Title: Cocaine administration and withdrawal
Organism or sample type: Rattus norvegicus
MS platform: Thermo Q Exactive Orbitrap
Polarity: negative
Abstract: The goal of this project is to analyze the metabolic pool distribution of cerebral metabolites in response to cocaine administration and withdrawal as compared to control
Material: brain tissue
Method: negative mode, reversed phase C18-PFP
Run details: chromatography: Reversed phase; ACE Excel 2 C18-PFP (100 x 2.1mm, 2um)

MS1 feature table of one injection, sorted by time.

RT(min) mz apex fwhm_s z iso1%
5.77 389.2 1.2e6 2 1 24
5.77 283.2 6.2e5 3 1 22
5.77 301.3 4.0e5 2 1 21
5.77 375.0 1.6e5 2 1 18
5.77 406.9 1.4e5 2 1 26
5.77 315.2 1.3e5 2 1 20
5.77 663.8 5.5e4 2 1 32
5.77 417.6 4.4e4 3 - -
5.77 418.7 2.2e5 2 1 17
5.77 492.3 4.4e4 2 1 29
5.78 859.5 6.9e4 6 1 65
5.80 904.5 6.9e4 10 - -
5.81 394.7 4.9e5 2 1 18
5.81 393.6 6.2e4 3 - -
5.82 277.3 1.0e6 2 1 19
5.82 365.2 3.3e5 2 1 20
5.82 350.9 3.2e5 3 1 27
5.82 259.2 2.8e5 2 1 20
5.82 350.2 8.2e4 3 - -
5.82 291.3 7.9e4 2 1 24
5.82 382.9 6.3e4 2 1 27
5.84 631.5 4.9e4 6 - -
5.86 400.9 5.2e4 5 - -
5.87 311.4 3.7e6 2 1 20
5.87 357.0 9.2e4 4 1 14
5.88 326.3 9.7e4 3 - -
5.89 253.2 1.3e6 3 1 19
5.89 370.8 3.4e5 3 1 18
5.89 369.9 5.3e4 2 - -
5.89 326.9 2.9e5 3 1 17
5.89 596.0 1.1e5 2 1 32
5.90 582.1 1.1e5 2 1 38
5.90 831.6 4.8e4 23 - -
5.92 337.4 5.7e4 4 1 29
5.92 570.0 1.3e5 2 1 29
5.92 556.1 1.2e5 2 1 32
5.93 415.2 2.0e5 2 1 28
5.94 480.4 3.4e5 2 1 38
5.94 279.3 2.4e5 2 - -
5.94 352.9 6.6e4 3 1 21
5.94 862.3 7.0e4 25 - -
5.95 659.6 3.1e5 9 1 61
5.95 367.4 7.6e4 4 - -
5.95 742.6 7.1e4 14 1 57
5.96 391.2 1.5e6 2 1 25
5.96 303.3 1.3e6 2 1 23
5.96 285.3 9.6e5 2 1 26
5.96 377.1 4.0e5 2 1 15
5.96 317.3 2.0e5 2 1 24
5.96 409.0 2.0e5 2 1 25
5.96 420.0 1.2e5 2 - -
5.96 299.3 7.1e4 2 1 32
5.96 408.4 5.1e4 3 - -
5.96 634.7 4.6e4 2 - -
5.97 420.8 3.9e5 2 1 20
5.97 419.5 5.9e4 3 - -
5.98 965.2 8.1e4 4 - -
5.99 355.3 1.0e5 3 1 29
6.00 582.1 5.3e5 3 1 30
6.00 596.0 5.0e5 3 1 30
6.00 435.3 6.4e4 3 1 25
6.00 877.3 5.8e4 18 - -
6.00 603.9 5.6e4 2 1 38
6.00 566.1 4.7e4 3 1 31
6.00 396.8 8.5e5 3 1 18
6.00 395.6 9.5e4 3 - -
6.00 665.9 6.8e4 4 1 43
6.01 279.3 2.5e6 3 1 19
6.01 352.9 7.1e5 2 1 19
6.01 352.2 1.4e5 2 - -
6.04 889.3 8.7e4 29 1 61
6.05 876.3 1.1e5 19 - -
6.05 325.3 1.1e5 3 1 27
6.05 446.6 1.0e5 2 1 38
6.06 417.2 3.2e5 3 1 28
6.06 329.3 1.0e5 3 - -
6.06 403.1 8.8e4 3 - -
6.08 267.2 7.1e4 3 1 16
6.09 527.3 4.7e4 3 1 41
6.10 902.3 5.4e4 28 - -
6.10 351.4 4.4e4 5 - -
6.10 536.6 5.6e4 8 - -
6.14 409.4 1.7e5 4 1 36
6.15 925.2 1.3e5 4 1 47
6.15 422.8 6.8e4 3 1 18
6.16 305.3 1.7e5 3 1 23
6.16 393.3 5.6e4 2 1 42
6.16 875.3 1.4e5 29 - -
6.16 422.5 6.8e4 3 - -
6.16 378.8 4.9e4 3 1 18
6.17 888.4 7.4e4 15 - -
6.20 863.4 8.2e4 7 - -
6.20 888.2 5.0e4 6 - -
6.20 687.6 4.7e4 10 1 49
6.21 873.6 6.0e4 4 - -
6.22 281.3 3.3e5 3 1 22
6.22 398.8 1.0e5 3 1 22
6.22 354.9 8.5e4 3 1 28
6.22 874.7 8.3e4 5 - -
6.26 400.9 5.1e4 4 1 10
